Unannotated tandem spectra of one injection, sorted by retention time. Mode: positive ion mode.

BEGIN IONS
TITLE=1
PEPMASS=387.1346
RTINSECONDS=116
175.0319 47
195.0385 126
201.0436 61
213.0476 532
215.0537 43
229.0390 42
231.0559 999
232.0614 170
249.0692 271
265.0272 42
275.0724 51
287.0947 48
295.0427 100
336.9940 42
355.0114 120
387.1394 218
END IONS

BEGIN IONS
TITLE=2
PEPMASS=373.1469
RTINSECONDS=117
215.0812 152
217.0731 121
231.0558 144
235.0792 180
291.1202 171
309.1313 417
311.1448 278
327.1384 352
328.1467 109
329.1509 122
337.1249 165
338.1230 91
345.1558 134
353.1477 92
355.0080 143
355.1344 999
356.1376 185
371.1567 307
END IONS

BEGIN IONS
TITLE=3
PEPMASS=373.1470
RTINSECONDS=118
197.0711 70
215.0845 120
217.0703 160
231.0573 98
235.0786 124
291.1184 191
293.1337 87
309.1297 601
310.1301 117
311.1474 424
327.1403 346
329.1551 199
337.1260 295
345.1501 149
355.1364 999
356.1393 210
371.1598 73
373.1483 99
END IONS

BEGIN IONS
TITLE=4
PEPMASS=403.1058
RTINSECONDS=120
172.9941 166
182.0640 162
209.0258 171
211.0054 550
222.0647 166
229.0164 338
231.0544 287
239.0975 217
247.0293 999
249.0341 194
261.0882 171
268.0451 185
367.0789 204
384.0770 171
385.0938 231
387.1009 190
401.1872 171
403.1025 462
END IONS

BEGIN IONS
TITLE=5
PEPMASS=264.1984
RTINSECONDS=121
162.9332 793
172.1400 646
181.0333 588
187.0954 294
195.0425 470
204.8849 646
216.9367 617
219.0731 529
225.0860 500
231.0691 793
234.9464 999
240.9937 352
246.1869 617
248.1411 588
261.0779 588
262.2018 735
END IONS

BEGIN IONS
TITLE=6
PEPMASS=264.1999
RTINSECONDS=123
181.0333 94
185.9202 136
198.1079 89
204.1829 160
205.0583 108
208.9284 117
213.0300 122
216.9461 84
218.1118 164
227.0700 127
239.0876 113
240.8651 103
241.0751 103
242.9073 169
244.1309 89
259.0117 84
262.1914 108
264.2018 999
END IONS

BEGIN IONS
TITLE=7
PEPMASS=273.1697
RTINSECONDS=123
169.9807 88
198.9252 134
199.0331 83
209.0737 85
213.0486 108
216.9367 94
219.0543 77
231.0522 117
234.8584 77
234.9543 470
235.9538 77
241.0828 77
244.9083 120
250.0526 91
252.9590 245
263.0695 77
271.2017 80
273.1703 999
END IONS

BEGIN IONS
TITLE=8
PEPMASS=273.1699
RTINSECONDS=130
177.0418 44
191.0483 50
198.9310 63
205.0948 55
208.8915 35
211.0900 46
216.9410 95
219.0731 40
227.1084 63
229.1206 31
232.9477 40
234.9562 291
239.9459 31
251.0212 54
251.0919 44
252.9640 165
271.1383 83
273.1683 999
END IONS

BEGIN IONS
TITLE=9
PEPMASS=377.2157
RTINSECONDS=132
225.0860 57
231.0573 95
232.0632 63
245.0281 37
249.0758 49
257.0663 88
267.0755 39
275.0814 191
276.9016 44
283.9066 37
295.9099 37
305.0811 38
319.0960 55
327.8823 41
344.3592 38
352.9407 38
356.8992 41
377.2166 999
END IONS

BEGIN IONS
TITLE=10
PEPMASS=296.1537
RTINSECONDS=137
181.0676 500
189.0535 466
195.0782 682
198.9384 500
212.0635 599
214.9696 433
236.8751 433
237.1401 533
245.0780 649
255.0975 633
256.0780 682
258.9707 616
259.0836 899
266.9505 450
271.0864 483
276.8906 483
292.9894 450
293.1435 999
END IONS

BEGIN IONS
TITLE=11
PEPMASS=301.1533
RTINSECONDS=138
174.9868 353
207.0622 414
227.0604 366
234.9601 999
235.0411 353
242.0809 719
247.1079 353
248.9450 439
253.0147 390
256.9845 426
258.9521 950
263.0874 463
263.9105 609
264.1562 378
273.1049 353
276.9662 475
285.1646 378
288.9121 402
END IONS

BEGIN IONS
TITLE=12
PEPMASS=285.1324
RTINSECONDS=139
131.9982 526
153.0239 508
180.9990 491
199.0580 456
209.0458 561
215.8958 649
219.0448 666
220.0649 561
227.0657 859
234.9561 982
239.0877 491
245.0841 999
253.1668 526
260.9234 543
263.0832 841
263.9594 508
264.9546 614
269.0689 508
END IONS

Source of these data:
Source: Cyanobacteria
Instrument: microTOF LC
Preparation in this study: Crude extracts and 75% and 100% MeOH fractions after C8 chromatography; analysed by LC-MS on a microTOF LC instrument.
Sample: setting: freshwater; material: culture extract; method: microTOF LC
Dataset: Freshwater Cyanobacteria Crudes and Fractions University of Hawaii at Manoa
Repository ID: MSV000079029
